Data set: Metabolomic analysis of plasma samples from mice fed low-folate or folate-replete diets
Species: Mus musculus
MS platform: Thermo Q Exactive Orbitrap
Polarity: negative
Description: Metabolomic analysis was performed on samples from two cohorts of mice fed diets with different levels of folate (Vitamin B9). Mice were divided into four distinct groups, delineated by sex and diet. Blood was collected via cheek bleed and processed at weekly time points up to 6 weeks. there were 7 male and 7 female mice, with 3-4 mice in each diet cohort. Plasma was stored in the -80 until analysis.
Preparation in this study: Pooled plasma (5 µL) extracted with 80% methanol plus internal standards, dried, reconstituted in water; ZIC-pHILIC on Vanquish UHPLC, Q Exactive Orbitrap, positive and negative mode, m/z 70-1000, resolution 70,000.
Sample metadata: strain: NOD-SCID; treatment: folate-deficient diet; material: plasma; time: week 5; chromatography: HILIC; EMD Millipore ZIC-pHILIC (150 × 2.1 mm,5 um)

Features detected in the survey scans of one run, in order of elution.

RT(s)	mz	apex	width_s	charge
719	205.036	2.0e5	13	1
719	112.937	5.3e4	11	-
719	337.899	4.6e4	63	-
719	187.025	4.3e4	10	-
719	201.077	3.3e4	84	-
720	136.008	1.2e5	11	-
720	200.969	7.3e4	12	-
720	79.957	5.9e4	10	-
720	168.982	4.7e4	12	-
720	281.151	2.7e4	70	-
722	78.959	2.5e5	18	-
722	166.975	2.3e5	10	-
722	258.921	1.9e5	64	-
722	238.109	9.8e4	399	-
722	244.953	8.0e4	11	-
722	226.942	5.5e4	10	-
722	199.979	3.5e4	7	-
722	310.130	3.0e4	57	-
723	633.131	1.5e5	12	1
723	335.903	5.3e4	68	-
723	322.931	5.3e4	8	-
723	236.024	4.2e4	8	-
724	617.156	2.8e5	12	1
724	305.069	2.1e5	12	2
724	336.899	1.8e5	64	-
724	614.152	9.4e4	12	1
724	180.959	6.1e4	42	-
724	639.138	5.4e4	11	-
725	308.073	6.9e4	13	-
725	677.096	3.5e4	12	-
725	94.984	3.3e4	47	-
725	156.952	2.7e4	50	-
726	276.932	8.1e4	57	-
726	655.113	7.1e4	12	1
726	134.961	4.9e4	50	-
726	320.896	4.7e4	42	-
726	156.955	4.0e4	37	-
726	219.172	3.2e4	13	-
728	228.932	6.4e4	37	-
728	220.937	5.1e4	46	-
728	328.926	4.0e4	42	-
728	174.962	3.7e4	39	-
729	156.944	8.9e4	50	-
729	194.940	8.5e4	52	-
729	210.973	8.1e4	12	-
729	358.881	5.4e4	39	-
729	275.089	3.2e4	12	-
729	244.906	2.8e4	19	-
730	288.950	1.8e5	11	-
730	162.961	1.1e5	41	-
730	122.968	8.8e4	52	-
730	155.947	8.7e4	58	-
730	233.925	7.0e4	50	-
730	370.870	5.5e4	56	-
730	293.892	5.3e4	50	-
730	287.954	4.5e4	11	-
730	262.954	4.2e4	7	-
730	259.921	3.9e4	68	-
730	273.002	3.3e4	8	-
730	270.940	3.1e4	10	-
730	235.954	2.8e4	56	-
730	467.142	2.7e4	57	-
731	292.892	2.4e5	50	-
731	173.958	1.9e5	54	-
731	310.903	1.5e5	51	-
731	174.955	1.2e5	55	-
731	554.125	7.7e4	12	-
731	340.932	7.5e4	8	-
731	366.928	6.3e4	10	-
731	140.979	5.1e4	49	-
731	234.922	3.9e4	37	-
731	311.902	3.7e4	46	-
731	206.950	3.2e4	50	-
732	373.040	7.0e4	6	-
732	406.903	7.0e4	42	-
732	396.866	5.9e4	17	-
732	94.978	2.9e4	75	-
734	247.058	6.3e4	6	-
734	229.047	3.6e4	6	-
734	428.085	3.2e4	12	-
734	275.018	3.2e4	11	-
734	252.984	2.7e4	12	-
735	270.926	3.0e5	6	-
735	236.912	6.8e4	6	-
735	238.901	5.4e4	6	-
735	286.004	5.0e4	6	-
735	224.907	4.9e4	7	-
735	200.987	4.6e4	8	-
735	189.041	4.6e4	28	-
735	274.897	3.7e4	6	-
735	258.893	2.9e4	12	-
736	330.893	2.2e5	6	1
736	158.935	1.4e5	7	-
736	260.874	9.8e4	7	-
736	216.919	8.3e4	11	-
736	374.900	7.3e4	6	-
736	356.889	5.9e4	15	-
736	336.869	5.0e4	9	-
736	214.918	4.6e4	6	-
736	254.866	2.8e4	5	-
737	253.915	1.7e5	8	-
737	238.892	1.7e5	7	-
737	218.945	1.7e5	7	-
737	254.912	1.6e5	7	-
737	449.025	1.0e5	5	-
737	358.841	8.2e4	5	-
737	278.912	7.7e4	14	-
737	152.918	7.4e4	18	-
737	194.916	6.7e4	9	-
737	217.948	4.9e4	8	-
737	374.855	3.7e4	12	-
738	175.937	1.0e5	11	-
738	216.898	8.9e4	14	-
738	238.879	7.1e4	14	-
738	156.927	6.8e4	9	-
738	336.847	6.2e4	13	-
738	547.947	4.5e4	11	-
738	312.882	3.8e4	9	-
738	194.856	3.3e4	8	-
738	352.824	2.8e4	11	-
738	213.187	2.7e4	45	-
739	456.809	3.2e5	11	-
739	232.884	2.6e5	12	-
739	129.019	2.2e5	5	-
739	308.048	1.9e5	16	-
739	314.877	1.6e5	9	-
739	176.934	1.4e5	11	-
739	338.855	1.4e5	12	-
739	576.760	8.2e4	11	-
739	254.904	6.8e4	12	-
739	185.893	5.5e4	8	-
739	592.733	5.0e4	9	-
739	320.884	4.6e4	14	-
739	122.073	3.3e4	93	-
739	674.716	3.2e4	7	-
739	282.953	3.2e4	6	-
741	176.917	2.7e5	8	-
741	80.965	2.3e5	165	-
741	330.843	2.3e5	9	-
741	254.895	2.0e5	8	-
741	134.865	1.2e5	14	-
741	136.940	1.1e5	16	-
741	450.790	1.1e5	9	-
741	434.827	8.2e4	13	-
741	136.863	6.6e4	13	-
741	218.914	6.3e4	12	-
741	570.742	5.4e4	8	-
741	458.804	5.4e4	11	-
741	164.072	4.3e4	21	-
741	178.913	3.3e4	7	-
741	137.941	3.1e4	26	-
741	259.840	2.9e4	7	-
741	256.891	2.7e4	6	-
741	136.041	2.7e4	7	-
742	218.906	3.2e5	12	-
742	125.900	2.3e5	68	-
742	97.960	2.3e5	9	-
742	196.867	1.7e5	214	-
742	352.833	1.3e5	11	-
742	406.016	1.2e5	12	-
742	79.957	1.0e5	6	-
742	276.876	8.2e4	8	-
742	294.887	8.1e4	13	-
742	292.895	7.6e4	6	-
742	396.826	6.7e4	7	-
742	280.891	6.1e4	8	-
742	249.150	4.5e4	148	-
742	120.938	4.2e4	18	-
742	525.965	3.8e4	6	-
742	414.821	3.5e4	7	-
742	198.919	3.5e4	8	-
742	330.852	3.2e4	9	-
742	332.838	3.2e4	8	-
742	338.864	2.8e4	9	-
742	198.928	2.7e4	7	-
743	138.971	2.3e5	12	-
743	434.814	2.3e5	9	1
743	132.868	2.0e5	16	-
743	472.783	9.2e4	12	-
743	199.098	7.5e4	8	-
743	554.764	7.5e4	8	-
743	217.909	7.4e4	12	-
743	169.087	7.2e4	9	-
743	183.103	6.6e4	8	-
743	181.087	6.2e4	20	-
743	146.025	4.4e4	28	-
743	213.077	4.3e4	13	-
743	215.093	4.0e4	32	-
743	196.886	3.7e4	9	-
743	337.858	3.0e4	9	-
744	134.916	9.1e4	18	-
744	427.998	7.1e4	13	-
744	358.869	5.5e4	11	-
744	412.842	4.1e4	9	-
744	74.025	3.1e4	51	-
745	312.933	7.8e4	6	-
745	296.973	7.4e4	5	-
745	232.875	6.9e4	12	-
745	371.066	3.1e4	15	-
746	288.988	2.4e5	7	-
746	121.030	2.4e5	38	1
746	408.924	5.8e4	7	-
746	296.922	5.2e4	8	-
746	114.020	2.9e4	82	-
748	191.035	8.3e4	13	-
748	260.873	7.3e4	6	-
748	449.952	7.1e4	9	-
748	191.049	6.3e4	7	-
748	310.957	5.8e4	8	-
748	224.907	5.4e4	13	-
748	432.938	4.6e4	8	-
748	430.918	3.5e4	7	-
748	312.894	3.1e4	8	-
749	310.970	2.0e5	8	-
749	158.935	1.4e5	11	-
749	217.017	8.5e4	11	-
749	332.939	8.2e4	7	-
749	206.946	5.4e4	9	-
749	214.987	5.3e4	11	-
749	250.987	4.5e4	6	-
749	286.004	3.5e4	14	-
749	110.025	3.4e4	19	-
749	216.020	3.1e4	7	-
749	208.098	2.8e4	29	-
750	147.030	2.7e5	14	1
750	231.000	2.3e5	14	1
750	126.989	1.4e5	14	-
750	332.951	7.4e4	7	-
750	154.999	6.2e4	12	-
750	405.029	4.7e4	8	-
750	354.932	4.0e4	12	-
750	238.901	3.2e4	25	-
751	234.984	1.5e5	9	-
751	228.976	5.3e4	6	-
751	405.017	4.2e4	7	-
751	332.961	3.5e4	12	-
751	274.897	3.4e4	9	-
751	169.012	2.9e4	17	-
751	166.975	2.8e4	21	-
752	191.028	2.5e5	14	-
752	213.002	1.5e5	13	-
752	252.982	1.3e5	15	-
752	191.033	1.2e5	13	-
752	191.088	1.2e5	8	-
752	190.947	6.9e4	11	-
752	191.006	6.4e4	9	-
752	190.992	4.7e4	13	-
752	213.990	4.3e4	14	-
752	246.977	3.9e4	11	-
752	154.088	3.1e4	72	-
753	189.125	9.4e4	18	-
755	205.036	1.4e5	11	-
755	113.025	3.3e4	25	-
756	157.015	3.2e5	9	1
756	165.092	7.7e4	404	-
757	198.955	1.7e5	317	-
757	251.042	4.6e4	14	-
757	308.058	4.1e4	64	-
757	171.075	3.8e4	14	-
757	213.077	2.8e4	12	-
758	462.067	3.2e4	12	-
759	236.912	4.9e4	26	-
759	252.925	4.5e4	38	-
759	886.558	3.1e4	36	-
761	305.048	1.2e5	18	-
761	285.155	8.3e4	14	-
761	230.530	3.7e4	8	-
761	216.982	3.4e4	15	-
761	414.876	2.7e4	42	-
762	264.952	1.1e5	55	-
762	467.142	3.4e4	32	-
763	139.007	1.8e5	10	-
763	78.959	9.2e4	18	-
763	335.903	4.7e4	56	-
763	156.067	3.2e4	132	-
763	215.057	2.9e4	42	-
763	848.604	2.7e4	27	-
765	125.900	2.2e5	53	-
765	406.903	9.9e4	55	-
765	411.091	3.1e4	34	-
767	143.108	2.7e5	32	-
767	174.947	1.3e5	54	-
767	234.914	5.8e4	37	-
767	396.866	5.2e4	38	1
768	208.935	1.0e5	37	-
768	136.950	3.3e4	56	-
768	156.952	3.0e4	45	-
769	338.896	3.2e4	20	-
770	194.906	1.0e5	36	-
770	127.077	2.7e4	123	-
771	154.999	6.1e4	8	-
771	210.932	5.2e4	30	-
771	265.148	3.5e4	50	-
771	338.888	2.9e4	65	-
772	96.960	2.7e5	12	-
772	259.921	4.3e4	102	-
772	170.083	3.0e4	49	-
774	313.931	3.3e4	28	-
775	306.077	5.5e4	64	-
775	286.912	5.0e4	32	-
775	159.114	4.1e4	14	-
775	277.145	2.7e4	61	-
776	170.997	2.0e5	40	-
776	156.944	1.3e5	58	-
776	234.922	7.7e4	38	-
776	201.077	2.7e4	60	-
777	155.947	1.3e5	44	-
777	233.925	9.8e4	41	-
777	293.891	6.1e4	34	-
777	154.062	5.9e4	44	-
777	370.870	5.9e4	32	-
777	398.874	2.8e4	49	-
778	310.903	1.8e5	36	-
778	224.916	5.1e4	52	-
778	311.902	4.0e4	36	-
778	474.843	4.0e4	28	-
778	260.910	2.7e4	48	-
780	292.892	2.8e5	36	-
780	173.958	2.7e5	43	-
780	139.007	2.0e5	30	-
780	174.955	1.8e5	40	-
780	320.896	5.8e4	57	-
780	176.942	3.6e4	53	-
780	118.952	3.2e4	65	-
781	336.899	1.7e5	60	1
781	484.880	3.0e4	29	-
781	420.856	2.8e4	40	-
782	154.966	5.4e4	11	-
782	294.889	3.7e4	41	-
783	174.962	5.0e4	43	-
783	94.977	3.0e4	53	-
784	312.012	3.7e4	44	-
786	258.921	2.2e5	286	-
786	228.932	1.1e5	48	-
786	257.925	5.5e4	70	-
787	244.906	4.6e4	43	-
787	386.183	2.7e4	156	-
788	78.959	7.2e4	7	-
791	276.932	8.8e4	276	-
791	134.961	4.7e4	54	-
791	158.944	4.2e4	54	-
791	275.936	3.1e4	40	-
791	254.920	3.1e4	44	-
792	188.940	9.1e4	59	-
792	294.905	2.7e4	39	-
793	222.916	6.8e4	48	-
795	143.108	2.2e5	5	-
795	180.958	8.3e4	52	-
795	78.959	6.6e4	6	-
795	380.863	3.6e4	56	-
797	246.930	4.9e4	46	-
798	294.180	6.4e4	316	-
799	134.973	9.0e4	54	-
799	358.881	6.7e4	55	-
799	234.933	3.9e4	42	-
799	152.971	3.4e4	46	-
800	143.108	2.3e5	12	-
800	78.959	6.6e4	16	-
800	156.955	5.0e4	45	-
805	386.034	1.7e5	13	1
805	240.871	6.0e4	24	-
805	237.872	4.4e4	29	-
805	389.038	4.3e4	11	-
805	234.873	3.8e4	26	-
805	242.873	3.0e4	18	-
805	239.872	2.9e4	23	-
806	238.870	4.3e4	23	-
806	408.016	3.3e4	11	-
806	162.894	2.8e4	32	-
806	186.115	2.7e4	58	-
811	143.108	2.3e5	11	-
811	291.056	9.4e4	28	-
811	357.028	3.9e4	30	-
812	203.089	1.3e5	25	-
812	269.061	2.7e4	23	-
814	95.980	1.8e5	29	-
815	285.039	4.2e4	28	-
815	229.081	4.0e4	24	-
816	331.184	5.2e4	16	-
816	181.060	4.4e4	23	-
816	419.151	3.4e4	18	-
817	219.067	6.3e4	22	-
817	251.063	3.8e4	27	-
817	287.039	3.3e4	24	-
817	371.177	2.9e4	15	-
817	267.037	2.8e4	13	-
819	243.082	5.8e4	28	-
819	353.179	4.7e4	16	-
819	269.073	4.0e4	24	-
819	334.142	3.4e4	21	-
820	185.091	1.9e5	25	-
820	265.057	1.2e5	24	1
820	94.993	5.4e4	7	-
821	307.029	3.3e4	27	-
822	427.009	2.9e4	23	-
823	319.064	1.5e5	32	-
823	153.113	1.2e5	25	-
825	143.108	2.4e5	24	-
825	321.201	5.0e4	23	-
825	309.054	4.1e4	34	-
